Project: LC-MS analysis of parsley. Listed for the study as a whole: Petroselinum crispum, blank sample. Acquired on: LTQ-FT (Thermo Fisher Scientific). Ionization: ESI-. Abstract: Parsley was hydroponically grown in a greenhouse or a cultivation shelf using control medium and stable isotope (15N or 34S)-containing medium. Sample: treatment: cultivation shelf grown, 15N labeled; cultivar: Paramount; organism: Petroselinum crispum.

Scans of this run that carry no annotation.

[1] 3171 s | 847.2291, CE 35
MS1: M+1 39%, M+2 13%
m/z: 570.2436 761.2303 802.2552 803.2488 803.8611 828.8289
intensity: 1 1 2 100 2 2

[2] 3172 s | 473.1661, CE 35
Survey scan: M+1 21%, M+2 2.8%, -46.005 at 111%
m/z: 223.1315 240.8046 249.0723 250.9639 263.0987 268.0063 269.1375 270.2242 287.2406 293.2665 305.3360 307.0166 310.9466 376.4424 377.3065 383.4078 384.9540 399.3433 411.1044 413.1212 427.0077 428.3001 435.3846 453.1015 454.5571 455.3948 456.4742 458.1576
intensity: 8 3 9 3 2 22 100 5 2 3 2 4 7 2 4 3 2 3 6 14 13 5 2 3 9 2 2 2

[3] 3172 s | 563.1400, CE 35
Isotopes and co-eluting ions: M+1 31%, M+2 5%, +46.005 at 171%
m/z: 269.0642 311.1357 431.1884 443.2445
intensity: 100 3 24 5

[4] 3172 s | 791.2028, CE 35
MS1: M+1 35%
m/z: 269.1372 270.2317 345.0627 546.3230 547.3467 563.1144 564.3586 565.5485 567.5274 587.4091 588.4127 606.2745 607.3293 627.2690 659.4196 694.1236 705.3928 730.2791 745.0765 747.3273 753.2569 754.5399 755.5061 772.2630 773.3837
intensity: 3 3 1 2 3 2 3 3 2 2 4 4 1 1 3 1 3 2 2 100 1 2 1 3 5

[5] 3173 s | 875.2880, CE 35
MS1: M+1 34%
m/z: 257.0692 275.0376 301.1248 309.2490 323.1513 421.3369 453.1742 547.3181 555.3442 564.4221 565.2626 567.0824 581.0635 598.3495 599.3265 600.3913 665.9520 683.4563 727.3526 729.0812 744.5777 745.3709 787.0964 813.3033 830.2292 831.3378 856.3073 857.3812
intensity: 6 25 4 11 3 6 4 3 4 7 22 8 9 19 100 5 5 4 5 9 23 60 4 10 9 12 13 63

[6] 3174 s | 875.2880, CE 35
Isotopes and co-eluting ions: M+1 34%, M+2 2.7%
m/z: 257.2910 275.1849 289.2917 291.1988 308.3058 309.1791 323.1774 421.2048 447.2192 521.2921 564.6509 565.3683 566.4690 567.2100 581.3954 598.1942 599.2617 600.3922 701.2345 728.7545 729.5038 744.2455 745.2692 813.3206 830.5290 831.3354 856.4233 857.3914
intensity: 4 16 3 5 3 14 7 8 3 4 6 16 3 4 6 13 100 5 3 3 10 18 73 6 8 9 22 62

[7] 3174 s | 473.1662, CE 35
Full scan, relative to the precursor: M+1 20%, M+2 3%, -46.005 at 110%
m/z: 223.1214 240.9857 248.9080 265.1006 268.0620 269.1625 269.9960 285.0620 287.1888 311.2299 346.1032 352.1342 353.3367 367.3396 393.1770 398.7076 401.1831 410.4432 413.2066 414.1214 427.1405 429.2716 431.4118 439.5120 441.3461 454.5314 455.2449 458.2140
intensity: 7 9 2 3 38 100 7 3 2 7 2 2 10 2 3 4 2 6 17 6 6 2 10 4 4 4 6 8

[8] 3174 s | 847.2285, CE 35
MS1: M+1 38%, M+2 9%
m/z: 751.8404 758.3455 761.2507 800.2491 802.0539 803.2982 803.9418
intensity: 1 1 2 1 12 100 2

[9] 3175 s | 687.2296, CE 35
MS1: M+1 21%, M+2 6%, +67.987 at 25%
m/z: 291.2057 307.0550 311.2104 327.1851 478.5838 487.3367 505.5427 506.4428 507.3639 520.7438 521.3466 522.3373 523.3853 524.5696 525.5303 565.2876 567.3117 599.1810 601.2599 625.4485 643.1754 651.0983 665.2996 668.8022 669.4540 670.9812
intensity: 1 1 2 2 1 7 1 3 4 5 49 2 6 20 7 3 2 1 4 2 100 2 3 1 6 1

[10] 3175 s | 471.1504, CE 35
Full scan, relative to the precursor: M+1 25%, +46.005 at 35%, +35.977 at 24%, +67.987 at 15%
m/z: 155.1090 210.8828 232.8990 287.0359 326.9744 331.0226 339.2494 341.2744 343.1943 351.3949 353.4219 375.2088 383.2257 385.1326 387.2299 391.2011 398.7163 409.4010 411.3991 423.0636 425.1959 427.4254 435.3570 441.4267 451.4295 452.3957 453.3364 462.8947
intensity: 11 12 10 22 20 27 12 65 98 23 10 28 48 12 19 14 17 19 23 34 54 87 17 12 10 57 100 30

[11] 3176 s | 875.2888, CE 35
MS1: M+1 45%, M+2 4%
m/z: 257.0759 274.0136 275.1453 291.2111 307.3254 309.2209 323.2542 421.3259 453.2416 503.4131 565.2329 567.2917 581.2008 598.4090 599.2289 600.2087 726.4332 727.5053 729.3239 744.3314 745.3875 795.7114 813.3226 830.4543 831.3470 839.2291 856.4349 857.4053
intensity: 6 3 34 4 4 12 9 4 3 3 30 9 11 27 100 5 4 9 12 19 56 5 7 12 15 3 24 61

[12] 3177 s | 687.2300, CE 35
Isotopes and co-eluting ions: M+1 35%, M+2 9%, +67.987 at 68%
m/z: 234.9018 257.0480 292.9371 311.2621 478.4812 487.2784 504.5817 507.3751 520.6617 521.3436 522.3162 523.5582 524.5292 525.4758 565.2438 566.3699 567.4529 568.2850 587.1191 599.2742 601.2573 624.9653 641.2179 643.2869 654.5435 665.4070 668.3784 669.2047
intensity: 1 1 1 9 2 4 1 4 7 67 5 9 16 4 3 2 4 1 1 2 3 2 2 100 2 1 3 8

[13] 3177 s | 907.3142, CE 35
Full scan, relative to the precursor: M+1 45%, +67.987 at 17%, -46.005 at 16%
m/z: 275.1320 291.3577 306.9666 308.0370 309.1582 310.1731 321.3806 355.3517 479.0535 531.2013 597.3165 598.5562 599.2413 613.2424 630.4414 631.3828 727.4616 745.1094 759.4967 775.6272 776.7983 777.4848 787.4716 863.3282 875.3832 877.4814 888.6710 889.3842
intensity: 13 4 4 4 20 3 3 8 7 4 15 4 22 10 14 100 4 8 5 4 16 49 4 4 14 8 20 60

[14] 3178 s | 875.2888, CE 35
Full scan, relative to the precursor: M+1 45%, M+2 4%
m/z: 256.9998 275.0790 307.1839 309.0853 323.2106 421.3661 453.2405 547.3307 565.2260 566.2700 567.3182 568.4142 581.2477 599.2473 600.2001 727.2332 729.2999 730.5306 745.2813 746.3645 813.3588 831.4952 832.4641 839.2842 840.2339 844.9280 857.3013 858.3008
intensity: 5 28 4 16 6 3 3 3 27 14 9 4 8 100 28 10 15 6 64 30 8 16 5 5 3 5 59 27

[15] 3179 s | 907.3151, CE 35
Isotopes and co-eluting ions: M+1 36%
m/z: 275.0908 291.0360 307.1632 308.0274 309.2119 323.0587 355.3423 479.0573 501.1467 565.3275 597.3745 598.5038 599.3089 630.6419 631.2966 727.4587 759.2949 776.4975 777.3931 778.4404 787.0469 856.9470 862.5413 863.5092 871.4051 875.3629 888.1529 889.3578
intensity: 20 4 4 5 43 4 5 4 6 4 8 9 20 19 100 4 5 13 60 7 5 4 5 5 7 11 20 65

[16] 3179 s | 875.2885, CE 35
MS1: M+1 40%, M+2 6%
m/z: 257.0648 275.1624 291.1812 301.0525 306.8981 309.2336 323.2466 421.2318 425.4583 447.1963 469.2100 565.2488 566.2899 567.3358 581.3569 599.2193 600.2974 721.3702 727.3521 728.2686 729.2551 730.3648 745.3126 746.2956 813.2166 831.3577 857.3160 858.3434
intensity: 6 25 5 4 5 14 6 8 4 5 5 36 13 10 10 100 37 4 10 4 4 6 86 24 5 10 65 36

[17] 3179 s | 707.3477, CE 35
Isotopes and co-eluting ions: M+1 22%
m/z: 439.4990 457.4152 495.4565 513.6152 529.4012 531.4118 611.3343 615.4462 633.4636 635.3671 645.3201 660.9669 663.1212 671.5305 677.3212 689.4146
intensity: 2 21 30 3 1 100 2 1 11 1 1 1 2 9 1 81

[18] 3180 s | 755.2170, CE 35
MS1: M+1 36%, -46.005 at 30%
m/z: 361.2364 417.4652 499.3632 535.1625 545.2510 559.4268 563.3492 569.6813 577.4662 579.4248 587.0038 593.6005 607.4971 625.7540 632.8688 659.6022 662.5294 667.2665 675.6966 692.7232 693.4553 695.3437 703.1498 709.4699 711.4355 736.2877 737.3514 746.9646
intensity: 39 28 9 10 11 18 19 25 9 24 10 14 17 11 23 11 9 19 8 8 7 22 8 63 100 17 59 39

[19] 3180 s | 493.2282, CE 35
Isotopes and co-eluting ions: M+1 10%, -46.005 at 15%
m/z: 250.0807 287.1476 313.2976 329.1349 330.7039 331.3561 343.2199 355.1475 368.9981 375.1732 418.7129 428.9530 446.2271 447.3036 449.3953 455.4784 456.1469 457.1128 474.5711 475.2227
intensity: 1 1 4 2 2 3 1 1 2 2 1 3 3 100 17 4 2 4 1 3

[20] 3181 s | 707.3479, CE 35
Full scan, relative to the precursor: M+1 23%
m/z: 439.2963 457.4647 495.4908 513.3228 531.4229 585.2569 615.2792 621.3587 633.5944 663.3344 671.4216 689.4536
intensity: 2 22 27 3 100 1 1 1 11 1 6 75

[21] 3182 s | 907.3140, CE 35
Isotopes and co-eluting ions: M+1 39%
m/z: 257.1370 275.1093 307.0194 309.1534 321.2715 323.2462 355.1191 469.4411 501.2491 531.4675 581.5139 597.3115 599.2413 612.9561 615.4672 630.3592 631.3049 745.0829 759.3515 777.2303 787.2214 845.3803 856.3951 863.2142 873.4847 875.3577 888.6577 889.3751
intensity: 6 12 7 25 5 3 5 2 4 4 4 14 22 2 2 9 100 6 6 76 4 3 3 5 2 14 14 62

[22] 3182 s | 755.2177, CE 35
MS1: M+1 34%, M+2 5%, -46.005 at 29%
m/z: 309.3238 344.3482 389.4020 413.4110 433.3269 479.4363 499.0446 503.4547 537.2200 545.2548 551.4684 563.4282 575.2155 577.1990 615.2221 625.5058 669.6288 675.3727 680.3425 686.9307 694.9153 708.5605 710.2734 711.3594 712.1418 713.4612 737.2381 746.7953
intensity: 15 11 11 16 15 11 11 16 15 13 28 36 39 9 8 9 13 33 9 13 8 8 12 100 13 8 12 8

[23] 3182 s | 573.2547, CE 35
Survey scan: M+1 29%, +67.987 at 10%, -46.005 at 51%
m/z: 167.1642 172.0576 191.1760 208.0364 233.2330 235.1508 253.0022 256.9520 260.9503 262.9253 269.2354 273.3040 275.2313 277.1785 319.3953 341.2979 395.4426 417.2618 453.1252 477.2937 482.4586 487.3242 495.2935 513.5530 527.3548 529.2452 546.4089 555.2431
intensity: 4 4 5 9 5 11 6 10 4 15 3 3 12 7 6 5 11 8 8 4 7 23 8 4 17 100 4 21

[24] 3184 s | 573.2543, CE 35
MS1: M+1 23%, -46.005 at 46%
m/z: 269.1333 274.0029 337.1929 357.3740 397.2854 412.2060 441.1042 467.8002 469.9985 471.0392 477.2800 479.2677 485.0311 487.3751 495.5135 497.2288 511.3627 513.4904 517.3002 527.3690 529.2759 537.4296 539.5182 546.2348 553.1043 555.4129 560.2330 564.4589
intensity: 15 6 6 4 19 21 17 4 12 19 11 22 39 24 7 12 15 18 7 39 100 26 17 8 14 44 17 9

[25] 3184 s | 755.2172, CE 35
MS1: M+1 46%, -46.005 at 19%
m/z: 253.0437 274.9138 395.2042 413.2910 545.2992 545.9883 547.4619 559.2455 563.3508 577.3659 581.5283 604.3446 631.4495 639.3316 659.0515 668.5091 669.8426 671.9449 675.2376 691.9701 710.1414 711.3136 719.4529 722.3467 723.0671 725.4193 736.1294 737.4520
intensity: 17 12 31 13 54 22 14 19 17 25 16 12 15 15 19 18 20 13 40 15 34 100 13 12 39 18 17 62

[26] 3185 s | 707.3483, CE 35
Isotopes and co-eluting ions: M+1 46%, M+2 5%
m/z: 439.4791 457.3861 495.5381 513.4078 531.4680 571.4329 621.2720 633.4700 645.5415 663.4774 671.3812 689.4583
intensity: 1 20 31 3 100 1 1 10 1 2 11 70

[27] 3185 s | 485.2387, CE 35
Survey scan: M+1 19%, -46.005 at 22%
m/z: 244.8155 261.0026 302.9930 310.8141 317.2520 337.0910 339.0103 341.0448 351.1979 356.3271 377.2799 377.9844 383.3472 393.7821 404.7472 405.3663 422.7879 423.4612 439.2942 440.5116 441.2209 442.9870 447.2903 450.1906 467.0824 469.3529 470.4103 476.5520
intensity: 10 8 26 14 24 19 23 21 9 9 17 10 16 13 9 30 11 12 100 14 64 13 22 12 51 22 42 51

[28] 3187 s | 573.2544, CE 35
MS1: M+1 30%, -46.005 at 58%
m/z: 234.7366 311.1462 331.0789 337.3004 343.0901 357.2255 399.2327 453.0246 459.1540 473.1162 487.4665 493.4821 495.7094 499.1016 501.0801 513.1420 516.8436 521.4405 524.9001 526.9920 527.6140 529.3748 530.0692 537.1288 544.9720 550.2004 555.4887 565.0091
intensity: 14 9 10 13 7 18 16 19 11 17 22 9 8 10 24 6 9 26 8 7 13 100 15 16 8 6 48 23

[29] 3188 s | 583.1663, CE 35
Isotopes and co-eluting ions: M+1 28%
m/z: 254.1820 272.8342 309.2569 359.3636 363.1737 381.3846 391.2723 401.4864 403.4764 418.1597 435.4449 450.4045 478.0009 521.5433 523.3829 526.5610 531.5259 538.0325 540.1163 542.2341 547.5118 551.3589 552.2431 556.7554 561.9251 565.3221 566.0947 574.7211
intensity: 5 9 9 6 7 4 11 7 7 6 27 4 7 7 7 8 6 5 100 7 7 76 13 5 4 16 5 5

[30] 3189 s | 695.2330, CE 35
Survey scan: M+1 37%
m/z: 202.0093 217.1080 234.9492 275.2123 277.1049 309.1349 324.2800 325.3122 327.1866 337.1371 339.2792 387.2402 401.2496 633.4175 635.3839 647.3663 665.3502 677.3350
intensity: 1 2 1 1 2 5 2 2 7 100 9 2 2 1 1 1 1 4

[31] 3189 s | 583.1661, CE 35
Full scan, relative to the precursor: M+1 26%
m/z: 252.0880 255.0694 273.0860 275.2294 308.2066 359.3463 391.1819 401.4687 404.3327 417.2440 435.2601 507.5526 511.1142 520.1472 522.2693 524.5378 535.4758 536.5084 539.9877 540.6862 548.2137 550.5305 551.4899 552.5394 556.3521 565.3842 566.0390 575.5909
intensity: 6 6 9 9 7 7 11 5 19 6 27 16 8 8 6 12 7 10 100 20 9 13 62 29 8 29 8 8

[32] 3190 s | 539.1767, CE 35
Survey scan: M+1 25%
m/z: 160.0128 173.0224 174.1843 186.9888 203.0543 217.0646 245.0753 479.2216 497.2190 507.3114
intensity: 4 1 1 3 100 3 10 9 35 3

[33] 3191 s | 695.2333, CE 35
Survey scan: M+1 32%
m/z: 217.0503 234.9493 275.0821 277.0206 307.1912 309.1129 324.2158 325.3858 327.2455 337.1280 339.2167 387.1571 647.4401 649.2829 665.1369 677.3989 680.2678
intensity: 1 1 2 1 1 4 3 2 9 100 10 2 2 1 1 3 1

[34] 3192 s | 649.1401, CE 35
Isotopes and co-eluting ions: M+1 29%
m/z: 270.0205 298.2664 307.1682 313.1941 355.3760 399.2335 401.4374 417.2969 418.3041 439.2308 455.2968 457.2214 473.4431 525.2001 529.1293 552.5524 573.3639 587.0949 588.2204 589.2418 602.8143 603.6475 605.2728 606.3083 607.1595 615.4625 617.2103 631.2960
intensity: 1 1 2 8 2 2 2 4 3 7 1 2 13 2 2 3 10 4 3 8 2 2 100 4 6 2 19 9

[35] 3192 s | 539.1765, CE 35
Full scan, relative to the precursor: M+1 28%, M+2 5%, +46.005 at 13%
m/z: 160.0382 172.9588 174.1219 187.0698 203.1334 217.0944 245.1214 334.3701 479.3647 495.1408 497.2672 507.2521
intensity: 5 1 1 2 100 2 11 1 8 1 33 2

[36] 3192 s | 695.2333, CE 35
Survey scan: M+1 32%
m/z: 217.1662 275.1029 277.2366 295.1525 309.2260 324.2480 325.3013 327.1176 328.2539 337.1630 338.0950 339.1808 340.1854 387.3682 647.3767 677.3708 678.3394
intensity: 2 1 1 1 5 2 1 7 2 100 23 8 1 1 2 2 2

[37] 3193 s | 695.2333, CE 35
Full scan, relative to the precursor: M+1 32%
m/z: 217.1422 275.2529 277.1609 295.3038 309.2513 324.1476 325.1987 327.2928 337.1302 339.1616 401.2785 403.3904 419.2980 564.3710 647.3098 651.3856 665.4272 677.3163 680.4089
intensity: 2 2 2 1 3 2 1 9 100 11 1 1 2 1 2 2 2 4 1

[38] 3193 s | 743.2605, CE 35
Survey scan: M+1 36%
m/z: 257.0749 275.0611 291.0731 308.3146 309.2076 315.2715 341.2530 393.0726 399.1702 409.0652 427.2177 453.2509 470.4868 471.1585 489.3856 545.1905 563.3683 581.3295 588.7925 589.4063 607.2488 624.4205 625.3732 642.3615 643.4386 699.3790 707.1954 725.3159
intensity: 7 5 8 8 69 7 3 4 4 7 8 6 12 67 6 7 16 5 6 5 21 13 100 4 9 9 6 24

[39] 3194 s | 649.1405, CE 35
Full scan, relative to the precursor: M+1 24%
m/z: 275.0943 297.0466 313.3864 355.3594 417.1384 439.2050 447.1585 455.2850 457.3847 469.5181 473.5459 518.5394 553.5695 557.1835 563.0615 572.3561 573.2423 588.2057 589.2248 603.3687 605.3021 606.3073 607.3052 613.4664 617.2696 629.3791 630.5355 631.5277
intensity: 3 2 12 5 12 8 2 3 3 5 8 3 2 4 2 2 15 13 6 10 100 5 13 3 20 2 8 15

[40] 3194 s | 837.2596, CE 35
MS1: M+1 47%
m/z: 297.2407 311.1619 313.0981 327.2383 449.2039 462.7107 463.3241 481.4608 495.2542 511.2700 525.2233 625.2737 639.2929 655.3646 657.2183 669.3045 687.2933 690.3040 792.3248 793.6208 800.3550 801.4186 807.2499 818.2538 819.3478
intensity: 2 72 3 4 1 1 28 2 12 21 98 4 20 4 1 8 16 1 4 3 3 3 100 9 6

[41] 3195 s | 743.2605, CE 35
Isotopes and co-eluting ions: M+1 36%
m/z: 256.9885 275.1087 291.1143 308.2540 309.1346 315.2912 375.2088 393.2918 399.2617 409.2633 427.2521 453.2610 470.3408 471.2280 489.1982 495.1934 545.2502 562.7946 563.4897 581.2946 589.2756 606.3483 607.2582 624.2435 625.2827 643.4183 699.3064 725.3142
intensity: 10 4 12 8 57 7 2 5 4 3 15 6 11 74 13 2 7 5 7 4 10 3 26 13 100 12 5 20

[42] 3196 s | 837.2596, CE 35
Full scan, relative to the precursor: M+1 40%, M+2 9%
m/z: 311.2001 313.1833 327.3342 357.2745 463.2916 481.3986 495.2914 510.8266 511.4457 525.2845 625.2925 637.0727 639.3752 651.4407 655.4629 657.2971 669.3890 687.3646 792.3765 793.2258 800.4278 801.4643 807.2270 818.2698 819.3562
intensity: 63 2 4 1 27 1 12 1 17 98 9 2 13 1 7 2 9 17 2 2 3 1 100 7 5

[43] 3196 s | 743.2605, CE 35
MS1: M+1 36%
m/z: 258.0755 291.0996 309.1103 310.1984 315.1549 316.2292 428.2335 431.3230 454.0545 471.0762 472.0595 489.1840 490.1909 545.2173 546.4271 564.3194 590.3952 607.2191 608.1534 612.1549 625.3253 626.2784 643.4120 644.3356 682.2844 700.3107 708.2962 726.3013
intensity: 4 7 41 18 3 4 13 5 3 30 45 3 7 4 8 16 5 4 22 4 30 100 5 13 6 10 5 22

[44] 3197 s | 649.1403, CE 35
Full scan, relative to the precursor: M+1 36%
m/z: 313.1515 359.2281 387.1901 416.9526 457.1631 468.3840 469.3824 472.4891 473.4365 481.3406 487.6781 491.2908 533.3901 543.4344 563.4185 573.4564 587.1486 589.6802 603.4617 605.1965 607.1396 613.5025 616.1232 617.2816 618.1967 627.6630 630.5267 631.3585
intensity: 9 3 3 4 6 2 3 2 17 2 3 3 8 3 4 25 3 4 9 100 8 4 5 40 10 3 3 4

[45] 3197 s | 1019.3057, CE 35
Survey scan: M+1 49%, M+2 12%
m/z: 309.1482 477.1656 519.4143 583.3502 667.6659 705.1923 707.3184 708.9103 795.4678 837.1426 839.1593 889.4031 920.8213 943.4493 947.3345 973.0549 975.2495 981.4755 988.5992 1001.3552 1002.8647
intensity: 23 29 11 42 13 49 45 19 22 14 16 7 10 11 43 10 100 11 7 31 8

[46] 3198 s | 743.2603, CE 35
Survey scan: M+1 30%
m/z: 257.1295 275.1532 290.2329 291.1675 308.0800 309.0891 315.2874 329.2860 399.0916 409.1432 426.7304 427.4357 453.2108 470.1255 471.1742 489.2521 545.2786 563.1995 581.2005 589.1384 606.5741 607.3712 624.7028 625.4027 643.1666 681.3525 699.2006 725.3770
intensity: 7 5 4 10 8 67 8 4 5 4 5 10 7 10 76 11 6 14 5 13 6 24 25 100 16 6 9 18

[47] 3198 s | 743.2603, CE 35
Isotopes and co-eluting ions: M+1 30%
m/z: 258.2464 275.2199 291.1285 309.1517 310.1698 315.2189 316.2406 427.3159 428.1951 471.1468 472.2274 489.2286 490.1721 545.1918 546.3027 563.3317 564.3811 582.4155 590.1827 607.6535 608.2684 622.2879 625.3027 626.3770 644.0920 682.4717 700.4260 726.1769
intensity: 5 8 6 43 20 6 5 7 7 33 50 7 5 10 25 6 14 4 9 6 21 7 21 100 24 6 18 22

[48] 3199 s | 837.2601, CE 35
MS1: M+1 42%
m/z: 296.0024 297.0769 311.1295 327.1912 463.1927 481.2060 495.1841 507.3116 511.2725 525.2678 625.4211 639.2385 655.3174 657.1533 669.2185 675.2382 687.3625 690.2709 793.1741 800.3277 807.2387 818.3849 819.4763
intensity: 1 2 57 4 22 3 8 1 15 100 6 15 3 2 6 2 15 2 2 2 81 5 2

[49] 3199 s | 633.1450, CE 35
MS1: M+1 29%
m/z: 228.0304 239.0743 240.8062 255.1575 295.9949 309.1764 357.1428 360.1640 406.1786 426.9741 429.1620 456.4051 478.5102 489.4044 495.1505 528.1688 542.7103 551.8414 553.3591 573.0949 587.2686 589.1923 591.4128 601.4346 611.0601 613.6818 615.0558 619.2221
intensity: 8 11 10 16 7 22 9 12 7 14 22 22 15 8 10 6 6 27 13 41 18 100 17 9 29 21 14 13

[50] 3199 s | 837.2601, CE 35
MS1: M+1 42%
m/z: 296.0555 297.1548 311.1371 312.2171 327.2916 463.2093 464.2092 495.2262 496.2595 511.2845 512.4231 525.3099 526.4052 625.3284 626.3549 639.2371 640.3138 655.3806 656.4471 657.2828 669.3152 670.3414 687.3405 688.3906 793.4429 807.2265 808.2579 819.4020
intensity: 1 4 69 7 4 22 6 9 2 19 3 100 24 8 2 14 5 5 2 1 8 2 16 6 2 86 31 2

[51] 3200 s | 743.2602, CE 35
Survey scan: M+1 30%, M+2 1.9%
m/z: 257.0161 291.1075 309.0696 310.1609 316.1900 427.1081 428.2697 431.1180 471.1171 472.1639 490.2103 545.2327 546.3306 563.3132 564.3840 581.7076 590.1785 608.2141 622.3140 625.2530 626.2893 643.3848 644.3570 698.2884 699.5998 700.3658 708.3040 726.2381
intensity: 4 5 50 21 6 10 5 6 29 41 6 32 36 6 19 4 9 24 6 16 100 8 20 4 11 24 5 20
